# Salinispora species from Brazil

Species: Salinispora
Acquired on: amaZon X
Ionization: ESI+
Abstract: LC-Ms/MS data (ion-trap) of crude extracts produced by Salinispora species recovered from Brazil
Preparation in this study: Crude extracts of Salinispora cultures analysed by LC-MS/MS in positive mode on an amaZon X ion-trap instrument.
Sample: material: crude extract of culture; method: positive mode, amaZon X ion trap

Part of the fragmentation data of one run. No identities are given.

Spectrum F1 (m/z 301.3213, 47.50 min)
"No.","Product m/z","int"
"1","245.0449","100"

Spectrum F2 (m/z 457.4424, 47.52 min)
"No.","Product m/z","int"
"1","449.2548","8"
"2","447.7421","10"
"3","439.3563","13"
"4","437.2822","8"
"5","420.3266","12"
"6","412.1632","12"
"7","411.2769","13"
"8","369.1769","49"
"9","345.1689","7"
"10","314.1523","7"
"11","313.1567","100"
"12","288.1070","8"
"13","275.0876","9"
"14","261.1487","7"

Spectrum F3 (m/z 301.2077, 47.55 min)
"No.","Product m/z","int"
"1","230.0232","100"
"2","214.0232","52"

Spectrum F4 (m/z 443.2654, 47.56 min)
"No.","Product m/z","int"
"1","427.2423","8"
"2","425.2461","20"
"3","405.3017","7"
"4","399.4132","6"
"5","385.3111","6"
"6","359.1172","5"
"7","331.2328","8"
"8","331.0092","6"
"9","318.0543","5"
"10","301.6795","9"
"11","262.0785","6"
"12","261.0791","100"
"13","243.1783","6"
"14","217.0858","5"

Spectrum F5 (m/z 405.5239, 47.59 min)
"No.","Product m/z","int"
"1","387.2203","43"
"2","377.1484","8"
"3","367.2249","23"
"4","347.2440","26"
"5","335.1958","67"
"6","321.1762","38"
"7","307.2110","12"
"8","293.1401","100"
"9","288.0550","27"
"10","233.2109","17"
"11","223.2098","10"
"12","213.0544","42"
"13","209.2414","9"
"14","205.0229","14"

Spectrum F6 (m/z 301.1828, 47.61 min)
"No.","Product m/z","int"
"1","283.0227","11"
"2","282.1765","22"
"3","273.0866","11"
"4","245.0388","100"
"5","236.2097","29"
"6","214.1476","18"

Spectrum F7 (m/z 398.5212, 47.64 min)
"No.","Product m/z","int"
"1","380.3558","18"
"2","369.1508","66"
"3","314.1290","81"
"4","296.0932","100"
"5","287.2610","11"
"6","269.1188","22"
"7","268.0617","68"
"8","267.0291","18"
"9","257.1267","10"
"10","250.0257","32"
"11","240.0523","100"
"12","229.2262","13"
"13","224.0361","17"
"14","217.0367","23"

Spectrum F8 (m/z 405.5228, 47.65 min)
"No.","Product m/z","int"
"1","387.2976","32"
"2","369.2104","13"
"3","367.3044","10"
"4","361.2734","17"
"5","360.1797","17"
"6","359.2188","17"
"7","346.3044","13"
"8","335.2061","53"
"9","331.1165","11"
"10","317.1174","13"
"11","293.0970","100"
"12","271.0858","34"
"13","251.1483","21"
"14","218.9919","12"

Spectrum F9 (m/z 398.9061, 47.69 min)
"No.","Product m/z","int"
"1","381.3527","27"
"2","370.0872","24"
"3","369.1229","36"
"4","314.1031","78"
"5","299.1303","56"
"6","297.1163","21"
"7","296.0775","100"
"8","274.2108","15"
"9","268.0321","70"
"10","266.1171","14"
"11","252.0230","13"
"12","243.0650","17"
"13","241.0797","19"
"14","240.0134","30"

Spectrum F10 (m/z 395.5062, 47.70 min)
"No.","Product m/z","int"
"1","329.3595","27"
"2","299.2344","46"
"3","297.2748","53"
"4","289.1970","39"
"5","283.1976","73"
"6","275.2224","76"
"7","269.1490","74"
"8","261.2253","26"
"9","255.1231","79"
"10","247.2091","28"
"11","241.0756","100"
"12","227.1280","50"
"13","213.0155","44"
"14","201.1497","48"

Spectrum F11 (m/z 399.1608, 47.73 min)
"No.","Product m/z","int"
"1","381.3711","12"
"2","380.3837","18"
"3","369.1296","42"
"4","314.7735","9"
"5","314.1383","50"
"6","299.2415","16"
"7","296.1237","100"
"8","269.0821","24"
"9","268.0553","61"
"10","243.0339","12"
"11","241.0956","14"
"12","223.9606","9"
"13","217.0406","9"
"14","210.1251","16"

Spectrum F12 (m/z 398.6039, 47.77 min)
"No.","Product m/z","int"
"1","380.4080","39"
"2","370.1794","16"
"3","369.1638","21"
"4","315.2053","24"
"5","314.0974","41"
"6","299.2961","19"
"7","299.1129","37"
"8","296.0850","100"
"9","268.9937","21"
"10","268.0503","60"
"11","265.0858","19"
"12","243.0231","16"
"13","240.0916","64"
"14","222.0683","29"

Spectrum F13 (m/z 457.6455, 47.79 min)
"No.","Product m/z","int"
"1","441.2839","50"
"2","439.3377","12"
"3","437.2214","30"
"4","411.1242","27"
"5","369.2125","46"
"6","345.1482","12"
"7","343.1672","26"
"8","313.1063","100"
"9","307.3040","10"
"10","299.0894","11"
"11","288.0609","10"
"12","275.1253","16"
"13","273.0547","11"
"14","261.0572","82"

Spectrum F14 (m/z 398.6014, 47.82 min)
"No.","Product m/z","int"
"1","370.1972","20"
"2","369.1613","54"
"3","314.1048","35"
"4","299.1467","17"
"5","297.1354","23"
"6","296.1901","26"
"7","285.1387","16"
"8","269.0987","13"
"9","268.0780","100"
"10","241.0616","13"
"11","240.0529","26"
"12","233.0625","10"
"13","217.0705","17"
"14","210.0546","11"

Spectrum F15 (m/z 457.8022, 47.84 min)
"No.","Product m/z","int"
"1","441.3289","17"
"2","440.2988","17"
"3","439.3108","10"
"4","437.6924","10"
"5","437.2667","60"
"6","411.3001","13"
"7","395.2420","11"
"8","370.1876","9"
"9","369.1837","24"
"10","313.1378","100"
"11","288.1130","9"
"12","263.0225","10"
"13","262.0834","9"
"14","261.1398","73"

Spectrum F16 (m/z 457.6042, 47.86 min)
"No.","Product m/z","int"
"1","438.3541","7"
"2","437.7741","21"
"3","437.2615","17"
"4","411.3154","10"
"5","399.4202","4"
"6","370.1992","7"
"7","369.2039","37"
"8","316.0546","5"
"9","315.0864","6"
"10","314.1241","4"
"11","313.1599","41"
"12","288.1813","6"
"13","262.0619","20"
"14","261.0876","100"

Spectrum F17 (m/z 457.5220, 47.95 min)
"No.","Product m/z","int"
"1","447.9617","5"
"2","441.3373","4"
"3","438.3445","7"
"4","437.6986","12"
"5","437.2396","18"
"6","411.3320","7"
"7","369.2318","12"
"8","313.1344","30"
"9","288.0976","5"
"10","262.1264","10"
"11","261.0891","100"

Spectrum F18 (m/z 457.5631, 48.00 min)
"No.","Product m/z","int"
"1","441.2808","7"
"2","437.7739","7"
"3","437.2534","17"
"4","411.2993","4"
"5","383.3672","7"
"6","369.2468","6"
"7","313.1340","24"
"8","261.0688","100"

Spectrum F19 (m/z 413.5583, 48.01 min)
"No.","Product m/z","int"
"1","396.2418","5"
"2","395.3115","11"
"3","395.0546","10"
"4","394.0238","5"
"5","353.3043","9"
"6","327.1483","6"
"7","309.3047","4"
"8","258.2111","12"
"9","217.0624","100"

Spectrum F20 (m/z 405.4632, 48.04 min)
"No.","Product m/z","int"
"1","387.3864","27"
"2","376.1168","17"
"3","336.3357","39"
"4","335.2355","100"
"5","321.2320","19"
"6","318.1483","19"
"7","295.2100","10"
"8","294.1572","26"
"9","293.1943","100"
"10","290.0853","10"
"11","241.9909","7"
"12","236.9919","18"

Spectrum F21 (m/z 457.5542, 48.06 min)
"No.","Product m/z","int"
"1","441.2987","11"
"2","440.3627","8"
"3","439.2501","5"
"4","437.2741","4"
"5","397.3669","5"
"6","369.1476","9"
"7","313.1718","39"
"8","262.1124","9"
"9","261.0490","100"

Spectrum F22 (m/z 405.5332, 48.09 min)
"No.","Product m/z","int"
"1","337.2422","17"
"2","336.1783","7"
"3","335.1699","100"
"4","322.1477","5"
"5","321.1570","17"
"6","294.2380","11"
"7","293.1527","53"
"8","289.2722","7"
"9","234.9278","13"
"10","224.0546","8"

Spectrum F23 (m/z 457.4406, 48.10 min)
"No.","Product m/z","int"
"1","448.3132","5"
"2","437.8116","7"
"3","437.2842","14"
"4","411.2807","5"
"5","369.1151","9"
"6","327.1984","6"
"7","313.1516","40"
"8","288.0663","12"
"9","262.0374","5"
"10","261.0770","100"
"11","231.0233","4"

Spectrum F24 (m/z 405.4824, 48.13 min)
"No.","Product m/z","int"
"1","369.2313","31"
"2","336.1487","18"
"3","335.2223","59"
"4","321.2277","47"
"5","320.1792","18"
"6","299.1797","14"
"7","295.3202","4"
"8","295.1224","8"
"9","294.1479","16"
"10","293.0765","100"
"11","277.0542","8"
"12","235.0540","14"

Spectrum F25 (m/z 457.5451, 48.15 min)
"No.","Product m/z","int"
"1","447.8673","4"
"2","439.2831","6"
"3","401.1926","5"
"4","369.1810","13"
"5","314.1884","11"
"6","313.1693","24"
"7","262.0682","4"
"8","261.1088","100"

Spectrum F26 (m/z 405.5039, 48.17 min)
"No.","Product m/z","int"
"1","336.1813","22"
"2","335.1475","24"
"3","321.1216","15"
"4","293.1672","100"
"5","235.1169","14"
"6","223.9917","18"

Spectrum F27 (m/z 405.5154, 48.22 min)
"No.","Product m/z","int"
"1","387.1479","4"
"2","336.3240","6"
"3","335.1639","100"
"4","294.0857","11"
"5","293.1749","85"
"6","277.2123","6"
"7","250.9921","5"

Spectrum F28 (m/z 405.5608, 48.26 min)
"No.","Product m/z","int"
"1","336.2415","11"
"2","335.3972","41"
"3","335.1576","54"
"4","321.0347","14"
"5","294.1563","36"
"6","293.1415","100"

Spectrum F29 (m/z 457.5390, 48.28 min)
"No.","Product m/z","int"
"1","441.2539","11"
"2","440.1280","6"
"3","439.3649","12"
"4","411.3331","16"
"5","409.0854","7"
"6","383.0859","7"
"7","369.1852","31"
"8","341.1803","6"
"9","315.1375","5"
"10","313.1785","36"
"11","262.1155","13"
"12","261.2399","13"
"13","261.0901","100"
"14","216.1173","7"

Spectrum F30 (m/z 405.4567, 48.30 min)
"No.","Product m/z","int"
"1","336.2127","28"
"2","335.1956","94"
"3","334.2427","6"
"4","321.2056","56"
"5","295.0545","21"
"6","293.1189","100"
"7","277.1479","10"
"8","223.0222","31"

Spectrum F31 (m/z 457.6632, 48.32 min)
"No.","Product m/z","int"
"1","441.3080","6"
"2","440.2440","7"
"3","411.3984","8"
"4","397.1805","5"
"5","370.2418","5"
"6","369.2280","8"
"7","314.2566","9"
"8","313.1410","45"
"9","288.0929","4"
"10","270.9602","5"
"11","262.1236","23"
"12","261.0652","100"

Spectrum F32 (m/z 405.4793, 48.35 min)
"No.","Product m/z","int"
"1","388.1930","11"
"2","387.2109","9"
"3","336.2209","14"
"4","335.1921","58"
"5","321.1630","14"
"6","293.1873","100"
"7","279.2110","7"
"8","224.0547","9"
"9","222.1486","5"

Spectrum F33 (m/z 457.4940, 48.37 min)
"No.","Product m/z","int"
"1","453.2655","16"
"2","441.3048","13"
"3","439.2125","14"
"4","411.3301","4"
"5","369.2341","34"
"6","315.2116","5"
"7","314.2263","5"
"8","313.1741","40"
"9","275.1048","10"
"10","262.1335","7"
"11","261.1096","100"
"12","210.1167","5"

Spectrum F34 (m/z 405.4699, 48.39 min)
"No.","Product m/z","int"
"1","387.1239","8"
"2","335.2041","100"
"3","321.1306","5"
"4","295.1483","12"
"5","294.2417","16"
"6","293.1269","90"
"7","289.2732","6"
"8","277.1993","9"
"9","210.1796","24"
"10","209.0845","6"

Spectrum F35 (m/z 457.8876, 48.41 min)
"No.","Product m/z","int"
"1","441.2739","15"
"2","439.3337","32"
"3","421.3066","15"
"4","413.2831","15"
"5","411.3857","14"
"6","376.3358","16"
"7","373.1173","13"
"8","370.2686","11"
"9","369.2170","37"
"10","315.2274","13"
"11","314.1956","16"
"12","313.0792","90"
"13","261.0591","100"
"14","216.9606","12"

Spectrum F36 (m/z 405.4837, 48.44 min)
"No.","Product m/z","int"
"1","360.4308","9"
"2","359.1597","14"
"3","336.0896","15"
"4","335.2069","65"
"5","321.1761","54"
"6","294.0285","15"
"7","293.2097","100"
"8","277.1035","11"
"9","259.2108","21"
"10","243.1489","7"
"11","223.0856","5"

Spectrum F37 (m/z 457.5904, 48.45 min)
"No.","Product m/z","int"
"1","454.2112","4"
"2","441.3315","6"
"3","438.2489","6"
"4","370.1644","5"
"5","369.2028","17"
"6","343.2560","6"
"7","325.0862","5"
"8","315.1036","9"
"9","314.2028","9"
"10","313.1728","52"
"11","277.2104","4"
"12","261.0521","100"

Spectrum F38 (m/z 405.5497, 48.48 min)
"No.","Product m/z","int"
"1","390.1797","6"
"2","389.1172","9"
"3","387.3076","6"
"4","336.1432","42"
"5","335.1764","100"
"6","322.1472","7"
"7","321.3729","6"
"8","321.0786","33"
"9","295.1478","4"
"10","294.1758","40"
"11","293.1871","92"
"12","250.9604","6"

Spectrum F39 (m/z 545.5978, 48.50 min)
"No.","Product m/z","int"
"1","527.3893","5"
"2","509.3095","10"
"3","501.3328","18"
"4","499.4000","10"
"5","498.3199","6"
"6","483.4610","6"
"7","461.2737","6"
"8","457.3700","6"
"9","445.3734","10"
"10","419.2896","11"
"11","417.2996","6"
"12","360.1489","5"
"13","350.1162","9"
"14","349.1569","100"

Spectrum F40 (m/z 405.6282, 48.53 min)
"No.","Product m/z","int"
"1","387.2828","10"
"2","359.0857","7"
"3","347.1494","12"
"4","345.1792","6"
"5","335.1647","100"
"6","322.1795","5"
"7","321.2327","25"
"8","294.0698","26"
"9","293.1750","51"
"10","286.0539","4"

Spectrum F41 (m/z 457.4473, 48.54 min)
"No.","Product m/z","int"
"1","439.3083","10"
"2","438.3688","17"
"3","420.3358","7"
"4","412.2982","7"
"5","411.4492","6"
"6","411.2640","9"
"7","376.3824","20"
"8","369.1825","18"
"9","339.2422","6"
"10","314.0444","8"
"11","313.1338","65"
"12","262.0816","8"
"13","261.1115","100"
"14","204.8047","7"

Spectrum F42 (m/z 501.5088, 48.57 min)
"No.","Product m/z","int"
"1","497.2735","13"
"2","492.7746","6"
"3","485.4207","12"
"4","465.3190","11"
"5","457.2065","10"
"6","440.1797","21"
"7","439.3885","14"
"8","399.1212","13"
"9","398.3987","6"
"10","368.2422","6"
"11","359.1482","6"
"12","334.2731","6"
"13","305.0923","100"
"14","246.1171","8"

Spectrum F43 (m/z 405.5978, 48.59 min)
"No.","Product m/z","int"
"1","388.2733","26"
"2","387.2733","27"
"3","374.1801","5"
"4","360.2639","7"
"5","359.1797","8"
"6","345.1483","15"
"7","344.1484","16"
"8","336.3045","12"
"9","335.2410","100"
"10","322.3372","15"
"11","321.1390","15"
"12","294.1170","6"
"13","293.1716","89"

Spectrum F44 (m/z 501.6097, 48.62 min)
"No.","Product m/z","int"
"1","497.7110","17"
"2","484.4918","10"
"3","465.3388","19"
"4","458.1486","13"
"5","457.3897","25"
"6","455.3182","23"
"7","441.1927","10"
"8","440.3193","26"
"9","401.3560","20"
"10","395.2487","13"
"11","359.1094","9"
"12","305.1264","100"
"13","303.1800","10"
"14","263.9606","12"

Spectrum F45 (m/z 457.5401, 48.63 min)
"No.","Product m/z","int"
"1","455.2647","6"
"2","454.3026","34"
"3","453.2913","100"
"4","439.3378","4"
"5","398.2732","5"
"6","380.2107","6"
"7","369.1971","21"
"8","314.1509","11"
"9","313.1591","32"
"10","291.2985","4"
"11","261.0731","65"

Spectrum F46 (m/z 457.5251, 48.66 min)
"No.","Product m/z","int"
"1","439.2703","5"
"2","414.3982","6"
"3","411.2739","16"
"4","370.2725","6"
"5","369.1871","13"
"6","315.1294","8"
"7","314.2092","7"
"8","313.1519","76"
"9","261.0805","100"

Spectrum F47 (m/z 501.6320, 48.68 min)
"No.","Product m/z","int"
"1","498.1884","21"
"2","497.3677","29"
"3","485.3765","21"
"4","458.4211","22"
"5","455.3144","26"
"6","440.3716","36"
"7","427.3356","12"
"8","417.2106","30"
"9","399.3322","10"
"10","376.3357","28"
"11","373.0854","14"
"12","305.0866","100"
"13","299.1794","13"
"14","287.1804","11"

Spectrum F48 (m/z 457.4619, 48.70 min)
"No.","Product m/z","int"
"1","454.4557","20"
"2","453.8361","24"
"3","413.2730","17"
"4","369.2157","100"
"5","359.1481","15"
"6","315.2733","25"
"7","313.1236","47"
"8","275.1170","15"
"9","273.1796","20"
"10","261.0415","100"
"11","259.0234","23"
"12","257.0544","18"
"13","206.9922","5"

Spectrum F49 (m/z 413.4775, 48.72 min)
"No.","Product m/z","int"
"1","411.1900","15"
"2","410.4000","38"
"3","409.3903","53"
"4","393.3045","18"
"5","378.0539","15"
"6","369.4064","16"
"7","367.3970","22"
"8","356.2106","64"
"9","285.3467","13"
"10","285.1625","14"
"11","271.2415","16"
"12","231.0828","15"
"13","220.1360","22"
"14","216.9664","100"

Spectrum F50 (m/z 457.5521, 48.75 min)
"No.","Product m/z","int"
"1","441.2748","15"
"2","438.3976","10"
"3","413.2740","29"
"4","371.9283","8"
"5","369.0695","45"
"6","313.1586","100"
"7","273.0546","24"
"8","261.0589","36"

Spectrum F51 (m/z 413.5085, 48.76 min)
"No.","Product m/z","int"
"1","395.3668","61"
"2","221.0545","90"
"3","217.0056","92"
"4","203.1479","100"

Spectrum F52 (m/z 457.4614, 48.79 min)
"No.","Product m/z","int"
"1","439.4233","25"
"2","411.3044","13"
"3","397.1789","8"
"4","378.3357","20"
"5","369.2177","49"
"6","315.2096","8"
"7","314.2416","15"
"8","313.3031","14"
"9","313.1099","100"
"10","288.1274","35"
"11","261.0870","35"
"12","246.0854","5"

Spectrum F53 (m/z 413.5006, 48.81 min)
"No.","Product m/z","int"
"1","411.3982","15"
"2","396.3720","13"
"3","395.3351","33"
"4","394.3049","34"
"5","367.2743","17"
"6","281.3018","4"
"7","260.1146","4"
"8","231.8983","19"
"9","217.1483","100"
"10","216.8837","10"

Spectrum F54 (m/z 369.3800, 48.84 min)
"No.","Product m/z","int"
"1","351.3037","31"
"2","350.2731","100"
"3","326.2104","60"
"4","325.2708","8"
"5","324.3054","71"
"6","263.1171","51"

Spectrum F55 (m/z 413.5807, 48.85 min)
"No.","Product m/z","int"
"1","259.2417","10"
"2","252.9606","100"
"3","233.1173","34"
"4","217.0364","80"

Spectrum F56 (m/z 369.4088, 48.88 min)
"No.","Product m/z","int"
"1","336.2986","17"
"2","309.3657","100"

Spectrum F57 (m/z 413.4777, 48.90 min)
"No.","Product m/z","int"
"1","398.4265","11"
"2","396.4631","68"
"3","396.1484","28"
"4","395.3630","17"
"5","395.1933","77"
"6","394.3045","7"
"7","367.2296","100"
"8","341.2097","19"
"9","340.1480","39"
"10","339.2422","84"
"11","276.1479","41"
"12","217.2562","42"
"13","217.0353","82"

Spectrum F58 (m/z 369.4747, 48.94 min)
"No.","Product m/z","int"
"1","324.3818","100"
"2","281.3035","16"
"3","263.2419","55"

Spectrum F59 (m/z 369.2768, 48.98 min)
"No.","Product m/z","int"
"1","351.3343","62"
"2","324.2097","46"
"3","282.1632","50"
"4","228.0232","100"

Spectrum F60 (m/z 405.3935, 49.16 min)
"No.","Product m/z","int"
"1","387.3360","9"
"2","360.3981","8"
"3","344.2726","4"
"4","336.1487","6"
"5","335.2183","100"
"6","321.2033","9"
"7","305.0861","5"
"8","295.1386","14"
"9","293.1613","89"
"10","274.0858","12"
"11","226.1791","8"
